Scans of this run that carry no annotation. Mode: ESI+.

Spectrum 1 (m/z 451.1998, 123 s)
85.0288:22 87.0445:25 91.0551:11 97.0288:33 98.0325:15 115.0392:93 116.0424:31 119.0494:23 120.0530:15 121.0652:19 122.0685:15 123.0443:15 127.0393:16 133.0496:119 134.0530:41 145.0492:28 145.0648:24 146.0680:17 147.0441:412 148.0474:383 149.0603:11 150.0630:16 150.0764:25 165.0546:237 166.0580:209 175.0390:291 176.0423:317 193.0495:912 194.0529:999 218.0887:23 235.0601:162 236.0634:285 253.0704:108 254.0740:180 271.1062:13 289.1183:96

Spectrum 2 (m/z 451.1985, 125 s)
85.0290:23 87.0447:20 97.0288:23 115.0391:62 116.0427:19 119.0490:25 120.0527:14 121.0649:13 122.0683:12 123.0441:13 133.0495:87 134.0530:26 145.0493:20 145.0648:12 146.0680:11 147.0440:436 148.0474:394 149.0599:14 150.0758:12 165.0546:196 166.0581:168 175.0390:257 176.0423:283 193.0496:852 194.0529:999 218.0886:13 235.0600:155 236.0634:272 253.0705:101 254.0738:170

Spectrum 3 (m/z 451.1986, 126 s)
85.0289:12 97.0288:14 115.0391:42 116.0424:15 119.0492:25 120.0522:17 133.0495:49 134.0526:17 145.0495:13 145.0648:10 147.0440:408 148.0474:378 149.0599:12 150.0629:14 165.0546:188 166.0579:186 175.0389:269 176.0423:294 193.0495:851 194.0528:999 218.0892:11 235.0600:152 236.0633:274 253.0703:97 254.0738:173

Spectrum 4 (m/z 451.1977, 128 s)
85.0289:17 97.0288:13 115.0392:39 116.0426:18 119.0492:23 120.0521:25 133.0497:41 134.0528:13 147.0440:433 148.0474:378 150.0633:11 165.0546:218 166.0580:193 175.0389:265 176.0424:292 193.0495:884 194.0529:999 235.0600:154 236.0634:282 253.0703:101 254.0741:190

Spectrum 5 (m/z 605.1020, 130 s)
54.9086:54 80.0636:62 142.8386:60 219.0171:105 265.0383:173 291.0175:91 309.0278:255 321.0273:78 327.0389:140 351.0365:108 358.2487:64 367.0693:139 369.0486:84 411.0591:87 429.0661:84 453.0705:280 471.0747:999 489.0915:79 605.1034:491

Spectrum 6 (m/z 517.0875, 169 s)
54.9936:41 68.9515:43 130.1479:61 158.9966:225 177.0068:193 219.0176:199 223.0265:72 237.0280:70 265.0387:65 267.0170:70 291.0186:105 309.0279:999 327.0385:509 351.0389:616 369.0500:296 411.0593:423 429.0701:205 435.9946:66 471.0745:392 500.8653:63 517.0844:57

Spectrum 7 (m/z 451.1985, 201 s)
69.0343:13 85.0290:28 87.0446:23 97.0288:37 115.0393:113 116.0425:40 119.0493:26 120.0528:19 121.0649:23 122.0683:21 133.0497:139 134.0531:44 145.0498:30 145.0644:18 146.0683:23 147.0441:447 148.0475:403 149.0594:17 150.0631:11 150.0761:24 164.0785:16 165.0547:202 166.0580:203 175.0390:269 176.0424:312 193.0496:881 194.0530:999 206.0892:12 218.0894:20 235.0602:153 236.0635:294 236.1008:13 253.0705:93 254.0740:187 266.1098:12 289.1179:16

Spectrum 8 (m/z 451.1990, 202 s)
85.0290:17 87.0446:18 97.0289:15 115.0392:64 116.0425:15 119.0491:21 120.0529:17 121.0649:14 123.0445:14 127.0389:10 133.0496:71 134.0529:30 145.0497:16 145.0646:10 147.0441:415 148.0474:402 149.0599:13 150.0631:11 150.0759:15 165.0547:187 166.0580:168 175.0390:256 176.0424:302 193.0496:897 194.0529:999 235.0601:167 236.0634:291 253.0705:97 254.0739:175 289.1185:46

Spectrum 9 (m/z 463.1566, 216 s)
205.0473:139 266.0760:92 267.0841:12 314.1241:6 373.1395:34 391.1246:5 397.1405:25 401.1334:8 409.1395:19 415.1364:7 427.1502:102 445.1606:281 463.1615:999

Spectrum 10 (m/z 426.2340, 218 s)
69.0706:288 82.8788:270 87.0448:253 97.0288:329 115.0403:398 133.0498:478 137.0600:898 158.1924:255 211.1328:356 237.1589:269 246.1124:999 264.1226:706 271.0978:381 348.1317:284

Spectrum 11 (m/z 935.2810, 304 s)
71.0499:14 85.0289:27 97.0288:135 153.0543:14 167.0338:20 167.0703:213 175.0388:16 177.0550:37 207.0652:122 208.0686:40 209.0809:345 221.0809:37 239.0917:42 251.0923:39 273.0751:87 287.0549:999 288.0579:57 289.0610:26 305.1019:150 323.1111:19 341.1230:64 449.1058:11 469.1694:24

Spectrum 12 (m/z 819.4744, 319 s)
124.1561:52 165.0907:280 205.1222:999 207.0644:54 268.1474:50 317.2105:365 441.3385:210 459.3457:102 539.3844:58 755.1804:51

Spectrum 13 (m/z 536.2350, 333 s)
69.0342:29 85.0293:117 145.0501:32 181.1228:66 239.1283:172 245.1183:54 247.1334:48 249.1131:105 273.1123:353 291.1226:999 291.1549:63 293.1387:112 311.1495:105 319.2649:34 320.2675:54 321.1343:86 329.1598:360 338.2776:43 339.1440:75 357.1560:81 424.7736:34

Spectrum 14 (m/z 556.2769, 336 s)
111.1261:67 137.0599:438 149.0606:67 151.0143:44 151.0757:47 152.9161:55 174.9914:50 175.0065:43 212.2269:48 213.0209:50 241.0853:90 273.1123:999 336.6917:62 336.7270:72

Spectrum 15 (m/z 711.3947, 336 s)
82.0353:50 114.1342:53 150.1557:48 301.1035:51 336.6964:48 336.7354:104 336.7704:103 428.9294:49 531.3332:65 711.3958:999

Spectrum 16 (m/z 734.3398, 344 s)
61.9914:34 82.8848:40 105.1228:35 137.0597:999 285.1128:180 296.8837:54 297.1132:151 309.1130:74 336.7431:87 336.7795:54 421.1619:209 433.1667:216 473.3308:53 533.6426:40

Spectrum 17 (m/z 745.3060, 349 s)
58.0218:54 82.8776:73 89.1018:51 195.0696:66 205.0470:580 336.7447:95 368.7135:67 414.0697:63 471.2013:107 485.2158:82 745.3028:999

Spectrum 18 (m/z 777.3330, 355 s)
94.0097:50 130.0226:55 143.0371:66 183.1354:61 261.1081:89 290.3612:57 340.1491:68 388.4304:60 403.0924:64 417.3369:80 435.3511:119 515.2249:134 519.4457:67 545.7143:59 777.3289:999

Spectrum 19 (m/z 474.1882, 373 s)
94.9946:23 108.0025:26 120.0246:26 216.1255:33 275.2979:27 285.0875:213 313.0820:879 336.6828:40 336.7198:64 336.7651:28 350.8281:34 354.1116:29 382.1045:187 400.1139:999 400.1671:47

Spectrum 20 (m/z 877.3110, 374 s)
186.7870:61 220.9724:54 331.1013:107 417.9394:60 445.2028:78 463.1392:129 591.2626:999 603.8259:58 737.2156:80 877.3109:750

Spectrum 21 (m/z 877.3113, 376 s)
86.9921:25 164.0765:27 308.0299:27 309.8673:26 331.1002:85 335.2176:30 367.3483:30 445.2021:30 463.1432:161 517.1899:72 591.2618:999 749.1885:39 797.8764:30 877.3093:645

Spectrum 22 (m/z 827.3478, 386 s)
66.9300:36 110.0991:47 178.8348:47 336.7607:46 336.8002:106 394.1389:47 462.8582:58 529.9930:57 574.2037:121 575.2106:73 745.7314:85 827.3458:999

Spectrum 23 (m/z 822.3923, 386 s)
59.9832:19 100.8971:22 123.0156:26 167.0703:47 177.0901:70 193.0863:99 219.1011:44 221.1165:35 243.2611:26 339.1233:332 341.1382:40 359.1488:140 371.1488:999 371.1954:56 463.3056:37 793.0857:31

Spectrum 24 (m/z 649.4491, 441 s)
59.0498:43 131.1066:47 177.0883:966 179.1038:12 193.1195:378 207.0989:505 221.1125:11 223.1301:999 239.1609:12 251.1241:26 253.1406:621 267.1561:21 269.1712:86 271.1528:10 283.1517:36 293.1726:17 297.1674:28 299.1824:76 317.1935:19 337.1953:13 339.2129:22 357.2259:11 369.2234:38 455.2963:12 499.3257:12

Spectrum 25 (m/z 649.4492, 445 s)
59.0499:38 131.1065:46 177.0883:999 179.1041:13 193.1197:371 207.0989:505 223.1301:993 239.1630:16 251.1252:26 253.1407:581 267.1560:18 269.1715:78 283.1508:40 293.1725:11 297.1668:19 299.1822:71 339.2145:18 369.2227:46

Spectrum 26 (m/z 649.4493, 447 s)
56.9128:15 59.0500:26 107.9491:19 131.1070:23 177.0883:999 193.1196:373 207.0988:555 223.1302:880 251.1253:22 253.1408:546 269.1719:54 283.1525:26 299.1840:61 369.2269:54 413.0233:23 628.6116:23

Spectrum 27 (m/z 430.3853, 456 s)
164.0832:89 165.0910:171 166.0946:22 205.1222:28 311.2942:999 430.3847:697

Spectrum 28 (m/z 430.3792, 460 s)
57.0706:15 71.0862:12 81.0702:6 85.1016:9 95.0863:6 133.0860:6 149.0956:7 152.0830:6 163.1119:18 164.0832:219 164.1141:9 165.0910:456 166.0943:55 177.0907:13 191.1064:10 205.1224:75 206.1259:5 219.1377:7 220.1421:8 311.2933:17 387.3210:8 412.3654:6 430.3803:999

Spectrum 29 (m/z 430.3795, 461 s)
57.0706:10 71.0861:7 136.0883:8 149.0962:9 163.1117:11 164.0832:239 164.1144:10 165.0910:460 166.0944:44 177.0909:12 178.0956:6 191.1063:9 205.1222:69 206.1261:7 219.1380:9 220.1406:6 311.2949:9 402.3460:5 430.3801:999

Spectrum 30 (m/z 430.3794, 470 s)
57.0706:13 71.0861:11 83.0861:6 85.1016:6 95.0863:6 136.0881:7 149.0962:8 163.1115:16 164.0832:208 164.1145:7 165.0910:456 166.0943:53 175.1113:6 177.0907:14 178.0971:7 191.1062:11 192.1101:8 205.1224:77 206.1254:6 219.1384:6 220.1416:6 387.3259:8 402.3457:5 430.3800:999

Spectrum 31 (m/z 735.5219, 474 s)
59.0499:47 75.0450:13 96.0571:10 131.1068:65 150.1325:10 177.0883:802 179.1044:23 184.0733:222 185.0776:39 193.1197:752 207.0988:229 209.1513:22 223.1301:999 237.1464:11 239.1611:52 251.1249:19 253.1408:303 267.1570:23 269.1722:165 293.1731:19 297.1688:18 307.1888:18 309.2043:21 339.2160:26 353.2310:13 357.2246:13 369.2258:35 380.3168:31 455.2965:14 499.3290:12 602.5621:11

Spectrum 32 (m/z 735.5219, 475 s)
59.0499:37 75.0448:15 127.0759:10 131.1068:50 177.0883:817 179.1044:25 184.0735:160 185.0767:19 193.1197:697 207.0989:226 209.1509:29 223.1301:999 237.1460:14 239.1616:56 251.1245:17 253.1406:236 267.1560:30 269.1720:144 293.1720:18 297.1661:18 309.2034:24 337.2000:10 339.2136:28 357.2229:13 369.2245:14 380.3167:28 455.2933:15

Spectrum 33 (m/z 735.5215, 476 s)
59.0498:49 75.0447:10 116.0708:11 131.1068:61 177.0883:803 179.1041:19 184.0733:168 185.0763:33 193.1196:727 207.0990:232 209.1509:21 223.1301:999 237.1452:12 239.1610:69 251.1250:13 253.1143:10 253.1407:212 267.1556:34 269.1719:120 293.1706:15 307.1877:16 309.2029:23 339.2135:30 357.2226:13 369.2261:20 380.3172:19 455.2975:19

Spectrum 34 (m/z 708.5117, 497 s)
57.0706:18 131.9869:10 146.9237:11 184.0726:14 383.8043:11 439.2023:130 495.2660:947 551.3284:999 607.3912:882 607.4944:21 663.4529:558 708.5081:12

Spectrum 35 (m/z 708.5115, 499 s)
57.0706:22 184.0735:23 240.8389:11 369.1709:13 383.1383:13 388.6811:12 439.2034:109 495.2659:948 551.3284:999 607.3911:881 663.4543:540

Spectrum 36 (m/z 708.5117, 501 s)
57.0708:18 75.0588:10 95.0857:15 104.8739:11 109.9448:14 160.1687:13 184.0729:20 226.2115:13 251.0453:14 326.3959:12 383.1400:15 439.2030:131 495.2657:937 551.3282:999 589.4753:14 607.3911:942 663.4529:509 663.5666:21

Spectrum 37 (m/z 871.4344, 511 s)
262.9317:10 298.9533:34 313.2736:125 333.1509:198 334.1534:16 335.2574:96 336.9687:30 354.9770:49 372.9878:109 407.1869:52 459.2198:15 474.2034:11 533.2548:371 561.2500:10 573.4864:20 592.2681:365 593.2761:999 611.2180:170 615.1907:118 633.2017:110 645.4144:14 652.2469:13 709.5406:11

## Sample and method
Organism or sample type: Hydnophytum simplex
Acquired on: Orbitrap Fusion
This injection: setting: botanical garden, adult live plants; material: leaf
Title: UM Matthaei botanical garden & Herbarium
